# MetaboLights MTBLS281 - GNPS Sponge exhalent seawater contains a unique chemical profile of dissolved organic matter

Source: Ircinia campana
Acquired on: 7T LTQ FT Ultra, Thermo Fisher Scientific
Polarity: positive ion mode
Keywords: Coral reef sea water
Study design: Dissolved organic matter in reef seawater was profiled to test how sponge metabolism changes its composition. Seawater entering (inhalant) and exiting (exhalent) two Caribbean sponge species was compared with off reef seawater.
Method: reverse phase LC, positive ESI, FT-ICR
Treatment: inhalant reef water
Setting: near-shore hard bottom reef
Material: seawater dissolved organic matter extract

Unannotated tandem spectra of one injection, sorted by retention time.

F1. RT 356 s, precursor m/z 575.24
494.077;999
495.237;821
513.286;35
531.191;59
539.184;64
539.860;45
542.997;147
544.058;95
557.070;464
558.045;193

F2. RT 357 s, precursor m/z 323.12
261.159;48
277.044;117
278.041;59
279.122;100
287.182;80
291.163;46
295.123;55
304.148;50
305.138;999
306.129;190

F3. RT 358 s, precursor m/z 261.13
190.059;33
201.101;65
215.100;95
216.149;43
217.087;115
218.999;999
233.082;65
242.067;93
243.118;685
244.092;133

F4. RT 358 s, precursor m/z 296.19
164.044;321
234.138;53
236.079;119
250.073;143
252.112;124
260.136;123
277.067;64
278.044;999
279.093;164
296.188;186

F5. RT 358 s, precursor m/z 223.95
164.050;89
177.003;112
178.091;194
179.069;109
180.102;98
193.039;89
196.136;77
205.039;880
206.001;999
207.021;100

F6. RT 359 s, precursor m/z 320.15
176.127;75
230.186;86
246.202;98
258.201;144
274.066;130
276.128;250
284.167;124
302.121;999
303.072;324
320.146;411

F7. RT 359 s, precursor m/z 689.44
591.251;117
602.188;109
609.311;217
625.198;152
634.918;109
645.375;178
652.938;236
654.028;142
671.073;999
672.047;335

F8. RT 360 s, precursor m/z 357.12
295.223;62
296.287;46
311.003;101
312.056;61
313.066;127
314.142;44
321.046;137
338.135;282
339.074;999
340.078;271

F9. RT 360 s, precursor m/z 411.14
365.095;84
366.183;31
367.135;106
375.014;147
375.960;52
379.110;48
392.181;86
393.075;999
394.075;180

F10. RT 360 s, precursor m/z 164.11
105.030;148
120.973;64
121.980;192
122.980;60
132.000;356
134.929;999
136.004;385
137.004;136
146.070;303
147.011;534

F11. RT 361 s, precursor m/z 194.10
123.987;256
138.064;106
148.021;268
151.100;212
152.061;130
152.982;196
166.033;271
176.047;999
177.035;144
184.799;125

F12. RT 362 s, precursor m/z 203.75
125.952;199
156.926;108
158.082;296
160.125;115
161.030;222
175.078;279
176.119;455
185.096;482
186.056;999
189.017;114

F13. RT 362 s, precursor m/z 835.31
641.122;186
661.831;188
738.740;268
739.699;225
781.135;242
791.219;378
812.937;200
817.021;999
818.111;177
820.812;171

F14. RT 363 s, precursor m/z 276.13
191.133;53
214.120;62
216.030;126
217.171;93
230.241;255
231.080;54
232.233;143
248.212;116
258.135;999
259.075;252

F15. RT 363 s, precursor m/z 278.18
217.087;114
218.130;94
219.111;102
232.037;261
233.172;106
234.171;99
235.091;234
246.150;128
260.102;999
261.012;153

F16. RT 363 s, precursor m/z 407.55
345.142;85
348.066;91
361.100;115
362.137;155
363.163;143
364.149;140
371.002;88
372.131;132
389.024;999
390.160;665

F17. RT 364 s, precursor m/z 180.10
119.885;999
124.031;52
134.029;48
135.937;53
138.011;174
139.006;37
147.980;56
152.015;201
162.006;512
162.960;236

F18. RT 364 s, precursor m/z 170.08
85.890;45
109.970;79
111.059;61
123.971;105
124.965;36
126.036;38
128.042;211
141.974;122
151.973;999
153.014;112

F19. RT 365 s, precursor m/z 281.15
161.930;49
221.083;55
235.092;182
236.091;63
237.088;116
245.036;119
253.088;62
262.158;101
263.082;999
264.158;127

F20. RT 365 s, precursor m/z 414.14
352.093;95
354.094;47
368.064;152
369.200;51
370.164;131
378.139;156
378.994;81
395.162;81
396.174;999
397.067;252

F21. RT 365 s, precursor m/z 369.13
306.166;37
307.116;68
309.041;40
323.046;163
324.038;75
325.169;101
333.025;174
350.194;368
351.026;999
352.128;211

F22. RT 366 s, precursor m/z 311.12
179.218;31
249.006;84
265.011;131
267.092;74
275.094;110
279.072;44
283.136;46
293.144;999
294.096;185

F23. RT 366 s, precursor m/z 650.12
588.138;199
604.063;159
605.160;89
606.164;230
613.950;95
614.809;178
631.304;344
632.022;999
633.246;155
640.709;118

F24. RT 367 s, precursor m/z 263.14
217.042;95
218.064;36
219.039;95
221.008;84
227.018;78
235.038;53
244.234;54
245.107;999
246.085;101

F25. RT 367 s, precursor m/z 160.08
70.060;49
100.028;326
114.004;100
116.891;45
118.066;103
127.937;127
132.104;75
141.926;999
142.885;236
146.059;57

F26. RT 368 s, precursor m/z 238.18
138.057;52
176.077;53
178.036;233
180.142;52
192.064;148
194.118;83
196.062;70
210.078;114
220.081;999
221.044;143

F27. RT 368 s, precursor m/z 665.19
603.379;65
604.069;81
605.164;85
620.381;122
621.260;94
628.981;176
629.875;120
646.154;191
646.978;999
648.082;240

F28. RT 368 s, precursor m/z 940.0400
661.747;281
668.283;163
767.048;198
830.720;152
851.412;268
895.134;386
897.109;341
908.912;212
921.032;999
921.978;338

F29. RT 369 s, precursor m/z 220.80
163.090;82
174.060;64
175.058;78
176.086;77
177.084;116
192.012;75
193.097;64
202.075;405
203.035;999
204.145;66

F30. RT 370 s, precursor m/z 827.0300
527.825;135
614.505;141
737.939;136
752.305;120
790.252;136
791.102;137
793.946;112
804.067;110
808.224;351
809.135;999
